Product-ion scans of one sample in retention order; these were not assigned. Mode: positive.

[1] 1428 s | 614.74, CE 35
604.10 100
569.75 100
265.25 97
553.20 75
597.40 66
279.81 57
281.92 20
398.13 18

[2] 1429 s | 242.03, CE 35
200.88 100
206.90 36
213.76 27
138.99 18

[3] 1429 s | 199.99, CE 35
158.93 100
182.17 7
97.16 4
161.15 4
131.12 3

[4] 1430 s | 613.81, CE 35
485.28 100
567.16 67
531.01 37

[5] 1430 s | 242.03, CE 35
200.94 100
224.25 14
203.98 10

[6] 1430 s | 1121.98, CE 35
990.16 100
1122.12 64
890.18 48
877.85 14
990.97 8
879.07 8
573.94 5
790.22 5
757.79 4
509.43 3

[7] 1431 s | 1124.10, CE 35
881.21 100
760.33 69

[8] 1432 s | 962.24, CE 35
823.94 100
488.56 84
736.15 54
914.46 24

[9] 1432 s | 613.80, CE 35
415.33 100
596.30 91
584.16 87
347.07 81
187.27 65

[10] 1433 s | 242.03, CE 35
200.79 100
223.95 18
147.76 7
214.07 5
210.11 5
229.94 5

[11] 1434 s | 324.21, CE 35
268.16 100

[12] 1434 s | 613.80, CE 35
292.98 100
455.03 96
219.28 92

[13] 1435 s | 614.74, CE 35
551.09 100
569.45 88
605.45 54
560.91 47

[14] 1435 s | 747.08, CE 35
686.75 100
440.02 67
535.45 37

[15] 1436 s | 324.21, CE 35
268.22 100

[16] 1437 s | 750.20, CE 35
732.70 100
666.72 72
590.81 69
244.77 45

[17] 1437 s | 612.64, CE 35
584.96 100
595.23 78
425.97 67
536.40 42
591.86 36
312.88 26

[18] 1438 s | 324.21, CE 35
268.16 100
212.19 3

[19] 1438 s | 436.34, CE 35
391.20 100
390.59 31
279.01 11

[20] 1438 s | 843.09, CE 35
824.22 100
842.77 21

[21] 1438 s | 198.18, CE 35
82.90 100
96.99 86
128.03 67
121.05 61
157.02 59
93.12 58
71.97 52
123.98 40
198.15 38
66.86 31
95.02 24
110.99 19
143.23 19
81.27 14
142.15 14
124.92 12
101.77 11
137.94 10

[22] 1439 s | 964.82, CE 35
271.08 100
950.06 25

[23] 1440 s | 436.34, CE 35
391.12 100
390.49 24
418.10 10
408.97 7
260.77 5
413.07 5
355.06 4
378.77 3

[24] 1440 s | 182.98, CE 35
141.83 100

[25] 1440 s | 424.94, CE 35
407.40 100

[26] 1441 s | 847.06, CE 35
668.07 100
775.17 83

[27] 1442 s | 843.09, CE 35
249.11 100
506.57 64
784.64 45

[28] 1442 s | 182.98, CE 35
141.91 100
159.40 3

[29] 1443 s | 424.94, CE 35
380.90 100
230.37 57
407.25 53
176.95 42
392.06 29
185.01 23
335.18 21
368.28 19
209.38 15
189.31 11

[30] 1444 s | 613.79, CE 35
574.85 100
356.27 63
539.67 59
568.87 56
605.45 54
439.20 41
567.99 34
518.38 17

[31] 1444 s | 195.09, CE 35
138.01 100
88.92 13
132.93 10
153.84 9
148.96 7
152.89 6
176.97 4

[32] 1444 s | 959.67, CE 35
925.30 100
577.03 36

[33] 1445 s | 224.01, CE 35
182.99 100
207.19 68
177.96 26
200.94 23
181.91 10
165.33 5

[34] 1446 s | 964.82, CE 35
671.63 100

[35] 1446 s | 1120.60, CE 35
970.05 100
990.14 88
1094.88 59
1102.50 56
560.21 39
964.31 32

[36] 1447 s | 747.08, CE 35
720.81 100
703.62 65
412.46 43
206.31 36
397.32 11

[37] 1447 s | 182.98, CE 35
141.83 100

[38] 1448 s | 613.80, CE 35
454.96 100

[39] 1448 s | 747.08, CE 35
694.61 100
703.43 57
728.69 38
507.89 21

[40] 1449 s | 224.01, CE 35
182.99 100
207.14 29
208.14 13
200.76 11
205.92 7
204.18 5

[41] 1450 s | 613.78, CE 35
349.84 100
397.16 75
272.30 51

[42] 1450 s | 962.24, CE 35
941.79 100
875.88 58

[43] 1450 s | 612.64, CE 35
599.62 100
595.42 69
593.71 67

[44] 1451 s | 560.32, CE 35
551.96 100
532.93 34

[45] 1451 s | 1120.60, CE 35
1033.98 100
590.40 78

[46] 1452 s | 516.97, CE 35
496.60 100
514.31 11
472.45 11

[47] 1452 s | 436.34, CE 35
392.17 100
396.10 36
419.17 25
390.81 17

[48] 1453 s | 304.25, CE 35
286.87 100
262.81 21
257.95 7
258.87 7
245.10 7
263.45 6
182.50 3

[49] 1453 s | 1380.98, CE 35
1311.39 100
1121.86 65
736.29 43

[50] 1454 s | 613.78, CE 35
596.45 100
545.00 44
439.38 40
404.01 22

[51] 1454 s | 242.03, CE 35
200.75 100
137.77 9
218.84 8
207.09 6
181.90 3
97.17 3

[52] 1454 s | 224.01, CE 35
182.90 100
207.28 36
206.57 25
208.10 15
177.48 12
205.11 10
201.09 6

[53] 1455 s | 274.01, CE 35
232.82 100
215.92 63
264.97 59
131.97 51

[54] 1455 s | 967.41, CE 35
957.95 100
882.17 67

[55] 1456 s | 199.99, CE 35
158.87 100
178.17 12
122.17 10
129.08 8
164.52 5
153.90 5
108.28 5
136.06 3

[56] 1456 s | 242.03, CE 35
200.87 100
189.56 28
198.94 24
95.12 21
110.92 11
206.23 10
82.96 9

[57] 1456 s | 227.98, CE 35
186.94 100
191.19 7
125.96 3
172.07 3

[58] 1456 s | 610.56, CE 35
593.67 100
549.01 56

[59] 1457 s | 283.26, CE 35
265.21 100
247.24 49
177.08 19
132.94 18
213.18 12
241.36 12
149.01 10
135.16 9
191.07 9
219.31 7
184.98 7
163.14 7
120.99 6
189.30 6
109.02 5
151.03 5
227.21 5
94.83 5

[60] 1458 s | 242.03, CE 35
200.94 100
225.12 11
219.04 8
149.25 5
195.98 3
185.97 3

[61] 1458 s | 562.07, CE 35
525.66 100
544.13 71
516.76 58
347.16 56
273.87 37
446.16 33
472.10 22
531.92 21
233.07 21
312.85 16
535.95 14

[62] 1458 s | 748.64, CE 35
683.87 100

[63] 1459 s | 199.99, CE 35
158.93 100
157.38 12
183.27 5
172.01 4

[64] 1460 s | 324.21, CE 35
268.13 100

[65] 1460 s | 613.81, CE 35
567.59 100

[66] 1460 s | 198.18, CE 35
96.94 100
82.95 57
180.04 54
107.03 47
135.10 41
121.04 38
95.02 24
71.05 22
93.07 20
156.76 18
111.15 15
100.07 14
128.12 14
57.87 13
114.21 12
80.72 12
125.07 11
85.14 10

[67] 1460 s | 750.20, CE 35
202.37 100
358.97 39
675.35 30

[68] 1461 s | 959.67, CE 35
822.55 100
955.54 83
958.02 44
555.02 24
435.47 13

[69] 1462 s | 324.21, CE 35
268.21 100

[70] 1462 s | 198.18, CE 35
82.97 100
80.97 81
156.94 77
107.06 73
96.94 69
180.01 68
95.09 65
92.95 57
156.07 48
69.02 43
177.64 34
126.17 33
110.84 31
99.95 30
124.94 29
128.37 26
174.97 24
198.20 21

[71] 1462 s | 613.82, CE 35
596.02 100
613.53 55
415.49 47
492.24 11

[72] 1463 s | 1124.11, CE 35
770.20 100

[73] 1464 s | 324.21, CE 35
268.14 100

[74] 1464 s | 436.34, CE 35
391.05 100
260.80 11
410.64 11

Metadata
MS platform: LTQ-FT (Thermo Fisher Scientific)
Sample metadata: a blank or control run
Study: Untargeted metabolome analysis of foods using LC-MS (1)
